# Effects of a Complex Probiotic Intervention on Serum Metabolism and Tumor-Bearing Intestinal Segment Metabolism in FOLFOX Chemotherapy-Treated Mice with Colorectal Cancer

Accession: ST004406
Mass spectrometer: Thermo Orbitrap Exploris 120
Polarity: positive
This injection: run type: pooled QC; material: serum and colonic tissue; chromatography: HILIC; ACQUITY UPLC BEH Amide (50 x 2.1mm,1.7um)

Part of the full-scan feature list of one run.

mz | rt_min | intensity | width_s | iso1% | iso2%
395.055 | 0.20 | 1.4e6 | 3 | - | -
651.139 | 0.20 | 9.1e5 | 3 | 33 | -
654.452 | 0.21 | 8.3e5 | 3 | - | -
364.342 | 0.23 | 7.8e5 | 4 | - | -
86.471 | 0.26 | 3.7e6 | 2 | - | -
322.077 | 0.26 | 3.7e6 | 3 | - | -
94.473 | 0.26 | 3.5e6 | 3 | - | -
308.025 | 0.26 | 3.3e6 | 3 | - | -
938.285 | 0.26 | 2.9e6 | 3 | 70 | 76
241.074 | 0.26 | 2.7e6 | 2 | - | -
761.201 | 0.26 | 2.6e6 | 3 | - | -
636.556 | 0.26 | 2.5e6 | 3 | - | -
429.088 | 0.26 | 2.5e6 | 3 | - | -
94.584 | 0.26 | 2.3e6 | 3 | - | -
1148.323 | 0.26 | 2.3e6 | 3 | - | -
382.044 | 0.26 | 1.9e6 | 3 | - | -
505.087 | 0.26 | 1.7e6 | 3 | - | -
781.187 | 0.26 | 1.5e6 | 3 | - | -
359.028 | 0.26 | 1.5e6 | 3 | - | -
431.068 | 0.26 | 1.3e6 | 3 | - | -
532.353 | 0.27 | 3.1e6 | 3 | - | -
504.322 | 0.27 | 3.0e6 | 3 | - | -
952.299 | 0.27 | 2.3e6 | 3 | 80 | 83
167.055 | 0.27 | 1.8e6 | 3 | - | -
1146.325 | 0.27 | 1.6e6 | 3 | 95 | -
871.178 | 0.27 | 1.5e6 | 3 | 70 | -
1012.304 | 0.27 | 1.3e6 | 3 | 99 | -
1026.319 | 0.27 | 1.2e6 | 2 | - | -
149.045 | 0.27 | 1.0e6 | 3 | - | -
447.383 | 0.27 | 7.8e5 | 3 | - | -
380.337 | 0.28 | 2.5e6 | 3 | - | -
452.394 | 0.28 | 2.0e6 | 3 | - | -
408.368 | 0.28 | 1.6e6 | 3 | - | -
394.353 | 0.28 | 1.5e6 | 3 | - | -
339.289 | 0.29 | 2.6e6 | 4 | - | -
512.415 | 0.29 | 1.8e6 | 5 | - | -
540.446 | 0.29 | 1.7e6 | 3 | - | -
354.285 | 0.29 | 1.5e6 | 4 | - | -
251.185 | 0.30 | 2.5e6 | 5 | - | -
309.227 | 0.30 | 1.7e6 | 4 | - | -
86.096 | 0.30 | 1.6e6 | 7 | - | -
558.436 | 0.30 | 1.6e6 | 5 | - | -
384.259 | 0.30 | 1.2e6 | 7 | - | -
845.528 | 0.30 | 1.2e6 | 4 | - | -
277.155 | 0.30 | 7.5e5 | 7 | - | -
296.206 | 0.30 | 4.8e5 | 5 | - | -
776.558 | 0.31 | 3.6e6 | 2 | - | -
774.597 | 0.31 | 3.1e6 | 2 | - | -
742.536 | 0.31 | 2.0e6 | 4 | - | -
702.541 | 0.31 | 1.0e6 | 3 | - | -
718.537 | 0.33 | 2.8e6 | 4 | - | -
794.509 | 0.33 | 6.0e5 | 3 | - | -
318.300 | 0.33 | 4.7e5 | 3 | - | -
770.509 | 0.34 | 2.9e6 | 3 | 46 | -
772.523 | 0.34 | 2.1e6 | 4 | 40 | -
728.521 | 0.34 | 1.7e6 | 5 | 51 | -
237.087 | 0.34 | 8.7e5 | 2 | - | -
181.028 | 0.34 | 8.0e5 | 2 | - | -
676.454 | 0.34 | 5.8e5 | 3 | - | -
104.107 | 0.35 | 1.9e6 | 7 | - | -
295.211 | 0.35 | 1.4e6 | 6 | - | -
158.165 | 0.35 | 1.1e6 | 3 | - | -
214.180 | 0.35 | 9.8e5 | 6 | - | -
826.565 | 0.35 | 7.4e5 | 3 | - | -
744.495 | 0.35 | 6.6e5 | 3 | - | -
207.076 | 0.35 | 6.4e5 | 4 | - | -
797.161 | 0.35 | 6.1e5 | 3 | 69 | 63
140.118 | 0.35 | 5.6e5 | 4 | - | -
317.193 | 0.35 | 4.9e5 | 3 | - | -
879.283 | 0.35 | 4.3e5 | 4 | - | -
725.142 | 0.35 | 4.2e5 | 3 | - | -
275.125 | 0.35 | 3.8e5 | 3 | - | -
282.279 | 0.35 | 3.7e5 | 4 | - | -
237.169 | 0.36 | 2.4e6 | 5 | 11 | -
172.133 | 0.36 | 2.3e6 | 5 | - | -
454.171 | 0.36 | 1.3e6 | 3 | - | -
259.151 | 0.36 | 1.3e6 | 4 | - | -
251.139 | 0.36 | 1.0e6 | 6 | - | -
565.366 | 0.36 | 6.1e5 | 3 | - | -
523.244 | 0.36 | 5.5e5 | 3 | - | -
884.543 | 0.36 | 5.3e5 | 3 | - | -
202.086 | 0.36 | 4.7e5 | 3 | - | -
839.562 | 0.36 | 4.6e5 | 4 | - | -
408.293 | 0.36 | 4.6e5 | 3 | - | -
193.144 | 0.36 | 4.2e5 | 5 | - | -
873.178 | 0.36 | 3.9e5 | 3 | - | -
617.343 | 0.36 | 3.5e5 | 3 | - | -
184.060 | 0.37 | 2.0e6 | 3 | - | -
281.149 | 0.37 | 1.5e6 | 4 | - | -
295.165 | 0.37 | 1.0e6 | 4 | - | -
136.062 | 0.37 | 1.0e6 | 4 | - | -
122.081 | 0.37 | 8.9e5 | 4 | - | -
250.177 | 0.37 | 7.2e5 | 3 | - | -
337.273 | 0.37 | 5.6e5 | 4 | - | -
219.113 | 0.37 | 5.0e5 | 4 | - | -
126.102 | 0.37 | 4.9e5 | 4 | - | -
603.327 | 0.37 | 3.7e5 | 3 | - | -
137.046 | 0.37 | 3.5e5 | 5 | - | -
302.207 | 0.38 | 3.1e6 | 5 | 16 | -
281.196 | 0.38 | 2.8e6 | 5 | - | -
316.223 | 0.38 | 2.4e6 | 5 | 17 | -
114.066 | 0.38 | 2.4e6 | 5 | - | -
285.075 | 0.38 | 2.4e6 | 3 | - | -
255.065 | 0.38 | 2.2e6 | 3 | - | -
326.305 | 0.38 | 1.6e6 | 3 | - | -
231.058 | 0.38 | 1.6e6 | 5 | - | -
245.136 | 0.38 | 1.5e6 | 5 | - | -
349.274 | 0.38 | 1.2e6 | 4 | - | -
72.081 | 0.38 | 1.2e6 | 5 | - | -
324.289 | 0.38 | 1.1e6 | 3 | - | -
247.053 | 0.38 | 1.1e6 | 5 | - | -
300.289 | 0.38 | 1.1e6 | 8 | - | -
298.222 | 0.38 | 1.0e6 | 9 | - | -
246.069 | 0.38 | 1.0e6 | 5 | - | -
161.071 | 0.38 | 1.0e6 | 7 | - | -
348.290 | 0.38 | 9.9e5 | 3 | - | -
321.242 | 0.38 | 9.8e5 | 3 | - | -
303.178 | 0.38 | 7.5e5 | 4 | - | -
219.076 | 0.38 | 7.1e5 | 8 | - | -
179.070 | 0.38 | 7.0e5 | 3 | - | -
140.037 | 0.38 | 6.4e5 | 3 | - | -
137.071 | 0.38 | 6.4e5 | 3 | - | -
381.312 | 0.38 | 5.6e5 | 3 | - | -
168.065 | 0.38 | 5.5e5 | 4 | - | -
350.207 | 0.38 | 5.4e5 | 3 | - | -
179.128 | 0.38 | 5.4e5 | 4 | - | -
244.058 | 0.38 | 5.3e5 | 3 | - | -
261.110 | 0.38 | 5.3e5 | 4 | - | -
190.050 | 0.38 | 5.1e5 | 4 | - | -
320.163 | 0.38 | 4.6e5 | 4 | - | -
99.055 | 0.38 | 4.6e5 | 4 | - | -
118.086 | 0.38 | 4.4e5 | 4 | - | -
88.050 | 0.38 | 4.3e5 | 3 | - | -
339.238 | 0.38 | 3.5e5 | 3 | - | -
175.086 | 0.39 | 3.5e6 | 4 | - | -
233.129 | 0.39 | 3.3e6 | 3 | 17 | -
235.111 | 0.39 | 2.4e6 | 3 | - | -
265.064 | 0.39 | 1.5e6 | 3 | - | -
356.254 | 0.39 | 1.4e6 | 3 | - | -
252.157 | 0.39 | 1.4e6 | 3 | - | -
308.160 | 0.39 | 1.3e6 | 3 | - | -
158.060 | 0.39 | 1.2e6 | 4 | - | -
288.192 | 0.39 | 1.2e6 | 5 | - | -
342.249 | 0.39 | 1.1e6 | 4 | - | -
428.285 | 0.39 | 8.8e5 | 3 | - | -
114.091 | 0.39 | 8.0e5 | 5 | - | -
174.078 | 0.39 | 7.9e5 | 4 | - | -
205.060 | 0.39 | 6.7e5 | 8 | - | -
261.069 | 0.39 | 6.4e5 | 3 | - | -
192.065 | 0.39 | 5.6e5 | 5 | - | -
319.226 | 0.39 | 5.6e5 | 5 | - | -
177.066 | 0.39 | 5.4e5 | 13 | - | -
174.055 | 0.39 | 5.3e5 | 5 | - | -
268.211 | 0.39 | 5.2e5 | 8 | - | -
215.139 | 0.39 | 5.0e5 | 3 | - | -
343.226 | 0.39 | 4.9e5 | 5 | - | -
187.144 | 0.39 | 4.9e5 | 3 | - | -
334.179 | 0.39 | 4.9e5 | 3 | - | -
157.076 | 0.39 | 4.8e5 | 10 | - | -
146.060 | 0.39 | 4.5e5 | 12 | - | -
148.039 | 0.39 | 4.2e5 | 3 | - | -
124.087 | 0.39 | 3.8e5 | 3 | - | -
199.086 | 0.39 | 3.5e5 | 3 | - | -
214.047 | 0.39 | 3.4e5 | 3 | - | -
201.109 | 0.39 | 3.2e5 | 3 | - | -
209.138 | 0.40 | 3.6e6 | 3 | - | -
303.232 | 0.40 | 3.3e6 | 3 | - | -
445.233 | 0.40 | 3.2e6 | 2 | - | -
125.071 | 0.40 | 3.2e6 | 3 | - | -
267.180 | 0.40 | 2.9e6 | 3 | - | -
346.233 | 0.40 | 1.9e6 | 3 | - | -
116.070 | 0.40 | 1.4e6 | 5 | - | -
204.065 | 0.40 | 1.1e6 | 6 | - | -
276.134 | 0.40 | 9.7e5 | 5 | - | -
472.311 | 0.40 | 9.4e5 | 3 | - | -
110.060 | 0.40 | 9.0e5 | 3 | - | -
289.162 | 0.40 | 8.4e5 | 4 | - | -
129.102 | 0.40 | 8.2e5 | 3 | - | -
162.055 | 0.40 | 7.4e5 | 7 | - | -
254.196 | 0.40 | 6.4e5 | 3 | - | -
386.275 | 0.40 | 6.2e5 | 3 | - | -
295.227 | 0.40 | 4.6e5 | 5 | - | -
305.136 | 0.40 | 4.2e5 | 3 | - | -
302.305 | 0.41 | 3.0e6 | 3 | - | -
332.218 | 0.41 | 2.6e6 | 3 | - | -
792.576 | 0.41 | 2.0e6 | 3 | - | -
251.106 | 0.41 | 1.8e6 | 3 | - | -
192.159 | 0.41 | 1.7e6 | 5 | - | -
385.212 | 0.41 | 1.5e6 | 3 | - | -
231.120 | 0.41 | 1.4e6 | 3 | - | -
372.293 | 0.41 | 1.4e6 | 3 | - | -
328.233 | 0.41 | 1.3e6 | 3 | - | -
279.232 | 0.41 | 1.2e6 | 3 | - | -
229.155 | 0.41 | 9.9e5 | 3 | - | -
382.295 | 0.41 | 6.8e5 | 7 | - | -
311.207 | 0.41 | 6.5e5 | 3 | - | -
812.545 | 0.41 | 4.9e5 | 5 | - | -
347.258 | 0.41 | 4.5e5 | 3 | - | -
339.253 | 0.41 | 4.3e5 | 5 | - | -
345.242 | 0.41 | 3.1e5 | 5 | - | -
